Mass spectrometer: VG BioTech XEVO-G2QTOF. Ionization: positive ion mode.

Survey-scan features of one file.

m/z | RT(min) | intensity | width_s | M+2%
1116.185 | 3.07 | 4.6e2 | 1 | -
173.133 | 3.07 | 1.2e3 | 2 | -
179.032 | 3.07 | 5.3e2 | 1 | -
119.086 | 3.07 | 5.3e2 | 2 | -
551.119 | 3.07 | 4.7e2 | 1 | -
145.086 | 3.08 | 1.1e3 | 2 | -
595.160 | 3.08 | 8.9e2 | 1 | -
165.045 | 3.08 | 1.4e3 | 2 | -
353.197 | 3.08 | 1.3e3 | 3 | -
337.093 | 3.08 | 8.6e2 | 3 | -
191.090 | 3.08 | 5.8e2 | 2 | -
133.102 | 3.08 | 4.8e2 | 2 | -
370.170 | 3.08 | 8.7e2 | 1 | -
1116.197 | 3.08 | 6.5e2 | 1 | -
191.054 | 3.08 | 4.9e2 | 3 | -
400.160 | 3.08 | 1.1e3 | 2 | -
181.050 | 3.08 | 1.0e3 | 4 | -
270.007 | 3.08 | 5.4e2 | 1 | -
110.020 | 3.08 | 4.6e2 | 2 | -
353.194 | 3.09 | 1.1e3 | 1 | -
543.135 | 3.09 | 6.6e2 | 2 | -
1117.205 | 3.09 | 6.0e2 | 2 | -
551.126 | 3.09 | 4.7e2 | 2 | -
391.101 | 3.09 | 1.5e3 | 3 | -
498.197 | 3.09 | 9.1e2 | 4 | -
145.028 | 3.09 | 8.8e2 | 3 | -
763.113 | 3.09 | 6.3e2 | 2 | -
601.084 | 3.09 | 5.0e2 | 1 | -
398.202 | 3.09 | 1.3e3 | 3 | -
1116.219 | 3.10 | 6.9e2 | 1 | -
394.059 | 3.10 | 5.0e2 | 1 | -
357.111 | 3.10 | 8.3e2 | 1 | -
179.034 | 3.10 | 8.0e2 | 5 | -
560.120 | 3.11 | 5.7e2 | 1 | -
354.088 | 3.11 | 6.0e2 | 3 | -
145.030 | 3.11 | 5.1e2 | 3 | -
165.052 | 3.12 | 1.4e3 | 1 | -
387.205 | 3.12 | 5.2e2 | 3 | -
709.197 | 3.12 | 7.2e2 | 3 | -
474.261 | 3.12 | 1.3e3 | 3 | -
165.054 | 3.12 | 1.2e3 | 4 | -
113.059 | 3.13 | 5.9e2 | 3 | -
387.200 | 3.13 | 5.2e2 | 2 | -
211.097 | 3.15 | 6.7e2 | 3 | -
318.138 | 3.15 | 1.2e3 | 2 | -
426.235 | 3.16 | 4.8e2 | 3 | -
450.111 | 3.16 | 1.1e3 | 3 | -
197.117 | 3.16 | 7.6e2 | 4 | -
402.185 | 3.17 | 8.5e2 | 2 | -
787.231 | 3.17 | 9.8e2 | 2 | -
318.137 | 3.17 | 9.0e2 | 2 | -
595.176 | 3.17 | 1.5e3 | 1 | -
668.223 | 3.18 | 5.0e2 | 2 | -
197.120 | 3.18 | 5.6e2 | 1 | -
227.164 | 3.19 | 6.7e2 | 3 | -
654.258 | 3.19 | 5.7e2 | 2 | -
510.266 | 3.19 | 8.0e2 | 1 | -
787.227 | 3.20 | 8.8e2 | 1 | -
362.123 | 3.20 | 9.1e2 | 3 | -
209.157 | 3.20 | 6.3e2 | 1 | -
318.141 | 3.20 | 4.7e2 | 1 | -
370.126 | 3.20 | 6.3e2 | 1 | -
495.219 | 3.21 | 1.0e3 | 3 | -
209.115 | 3.21 | 5.2e2 | 2 | -
145.029 | 3.21 | 1.4e3 | 3 | -
222.076 | 3.21 | 7.0e2 | 1 | -
422.135 | 3.21 | 6.0e2 | 1 | -
787.219 | 3.22 | 5.0e2 | 1 | -
443.233 | 3.22 | 4.8e2 | 1 | -
222.077 | 3.22 | 1.1e3 | 2 | -
368.111 | 3.22 | 9.8e2 | 3 | -
414.181 | 3.22 | 4.8e2 | 1 | -
440.150 | 3.23 | 8.7e2 | 2 | -
758.236 | 3.24 | 7.6e2 | 1 | -
133.048 | 3.24 | 4.7e2 | 0 | -
606.274 | 3.25 | 8.1e2 | 3 | -
449.218 | 3.25 | 6.8e2 | 1 | -
223.060 | 3.25 | 5.9e2 | 1 | -
425.141 | 3.26 | 9.5e2 | 4 | -
1026.438 | 3.26 | 1.1e3 | 2 | -
277.094 | 3.26 | 7.8e2 | 2 | -
271.121 | 3.26 | 5.9e2 | 1 | -
85.029 | 3.26 | 7.1e2 | 3 | -
457.159 | 3.26 | 8.1e2 | 2 | -
91.054 | 3.26 | 5.8e2 | 2 | -
859.238 | 3.26 | 5.6e2 | 1 | -
822.343 | 3.26 | 5.1e2 | 2 | -
443.117 | 3.26 | 1.3e3 | 4 | -
589.199 | 3.26 | 1.3e3 | 2 | -
205.086 | 3.26 | 1.1e3 | 3 | -
223.062 | 3.26 | 8.0e2 | 1 | -
832.776 | 3.26 | 7.5e2 | 2 | -
264.125 | 3.26 | 5.5e2 | 3 | -
1027.448 | 3.26 | 4.9e2 | 1 | -
631.197 | 3.27 | 1.5e3 | 3 | -
127.039 | 3.27 | 1.3e3 | 4 | -
174.076 | 3.27 | 8.7e2 | 2 | -
457.155 | 3.27 | 7.3e2 | 2 | -
843.264 | 3.27 | 6.9e2 | 2 | -
187.075 | 3.27 | 6.3e2 | 2 | -
697.258 | 3.27 | 1.5e3 | 2 | -
565.213 | 3.27 | 7.8e2 | 3 | -
428.150 | 3.27 | 5.5e2 | 1 | -
163.060 | 3.27 | 1.2e3 | 4 | -
832.274 | 3.27 | 1.2e3 | 2 | -
115.039 | 3.27 | 1.1e3 | 3 | -
247.083 | 3.27 | 1.1e3 | 2 | -
757.234 | 3.27 | 1.0e3 | 0 | -
495.220 | 3.27 | 8.4e2 | 2 | -
858.249 | 3.27 | 6.5e2 | 1 | -
422.198 | 3.27 | 5.0e2 | 1 | -
193.049 | 3.27 | 4.8e2 | 2 | -
229.071 | 3.27 | 9.7e2 | 2 | -
211.060 | 3.27 | 9.5e2 | 2 | -
757.220 | 3.27 | 9.5e2 | 2 | -
271.118 | 3.27 | 6.5e2 | 2 | -
615.224 | 3.27 | 6.3e2 | 2 | -
133.050 | 3.27 | 1.4e3 | 2 | -
253.108 | 3.27 | 8.2e2 | 1 | -
157.064 | 3.27 | 5.9e2 | 2 | -
615.216 | 3.27 | 5.4e2 | 1 | -
241.072 | 3.28 | 1.5e3 | 3 | -
698.263 | 3.28 | 5.9e2 | 1 | -
623.209 | 3.28 | 4.8e2 | 2 | -
858.227 | 3.28 | 1.3e3 | 3 | -
457.080 | 3.28 | 9.6e2 | 4 | -
422.134 | 3.28 | 9.4e2 | 3 | -
307.010 | 3.28 | 4.7e2 | 2 | -
824.282 | 3.28 | 4.6e2 | 2 | -
145.050 | 3.28 | 1.6e3 | 3 | -
805.316 | 3.28 | 9.0e2 | 2 | -
430.122 | 3.28 | 6.0e2 | 3 | -
253.110 | 3.28 | 5.2e2 | 2 | -
624.272 | 3.28 | 5.6e2 | 1 | -
833.276 | 3.28 | 5.2e2 | 1 | -
422.193 | 3.28 | 5.0e2 | 3 | -
326.137 | 3.29 | 5.5e2 | 1 | -
843.277 | 3.29 | 5.7e2 | 1 | -
365.136 | 3.29 | 5.2e2 | 3 | -
302.126 | 3.30 | 1.3e3 | 3 | -
326.146 | 3.30 | 7.2e2 | 1 | -
296.107 | 3.30 | 6.0e2 | 1 | -
147.118 | 3.30 | 4.9e2 | 3 | -
191.143 | 3.30 | 4.7e2 | 2 | -
1041.413 | 3.30 | 4.6e2 | 2 | -
206.083 | 3.30 | 9.5e2 | 2 | -
1042.426 | 3.30 | 6.6e2 | 2 | -
621.260 | 3.30 | 5.4e2 | 2 | -
206.080 | 3.31 | 8.0e2 | 2 | -
859.217 | 3.31 | 5.1e2 | 1 | -
626.303 | 3.31 | 1.5e3 | 2 | -
140.071 | 3.31 | 7.6e2 | 2 | -
639.258 | 3.31 | 7.1e2 | 1 | -
442.118 | 3.32 | 7.7e2 | 1 | -
757.221 | 3.32 | 6.5e2 | 2 | -
627.302 | 3.32 | 5.0e2 | 0 | -
620.254 | 3.32 | 1.4e3 | 2 | -
127.041 | 3.32 | 5.4e2 | 2 | -
1040.416 | 3.32 | 5.4e2 | 1 | -
308.091 | 3.32 | 4.7e2 | 1 | -
626.296 | 3.32 | 1.4e3 | 1 | -
622.267 | 3.32 | 1.1e3 | 1 | -
641.273 | 3.32 | 9.0e2 | 1 | -
289.082 | 3.32 | 5.0e2 | 1 | -
391.080 | 3.33 | 7.7e2 | 1 | -
196.067 | 3.33 | 4.6e2 | 1 | -
375.063 | 3.33 | 4.6e2 | 1 | -
395.069 | 3.33 | 8.9e2 | 1 | -
307.101 | 3.33 | 8.6e2 | 2 | -
225.075 | 3.33 | 5.7e2 | 1 | -
359.171 | 3.33 | 5.0e2 | 2 | -
207.066 | 3.33 | 1.3e3 | 3 | -
171.021 | 3.34 | 5.8e2 | 2 | -
395.075 | 3.34 | 1.0e3 | 3 | -
178.088 | 3.34 | 4.8e2 | 3 | -
642.290 | 3.34 | 4.8e2 | 3 | -
639.279 | 3.34 | 4.7e2 | 1 | -
391.081 | 3.34 | 7.3e2 | 2 | -
481.185 | 3.35 | 1.3e3 | 2 | -
422.240 | 3.35 | 8.6e2 | 1 | -
578.230 | 3.35 | 7.9e2 | 1 | -
641.288 | 3.35 | 4.7e2 | 1 | -
137.060 | 3.36 | 1.0e3 | 3 | -
198.119 | 3.36 | 7.3e2 | 1 | -
194.060 | 3.36 | 4.6e2 | 1 | -
171.139 | 3.36 | 5.8e2 | 3 | -
389.163 | 3.36 | 5.4e2 | 2 | -
365.139 | 3.36 | 4.7e2 | 1 | -
394.208 | 3.36 | 4.6e2 | 1 | -
422.240 | 3.36 | 1.0e3 | 1 | -
373.066 | 3.37 | 6.8e2 | 1 | -
355.105 | 3.37 | 5.2e2 | 1 | -
133.102 | 3.37 | 1.2e3 | 3 | -
578.225 | 3.37 | 5.8e2 | 2 | -
174.135 | 3.37 | 6.3e2 | 2 | -
1000.459 | 3.37 | 6.8e2 | 2 | -
434.280 | 3.37 | 6.2e2 | 1 | -
261.087 | 3.37 | 5.0e2 | 3 | -
519.251 | 3.38 | 6.3e2 | 2 | -
171.100 | 3.38 | 6.2e2 | 3 | -
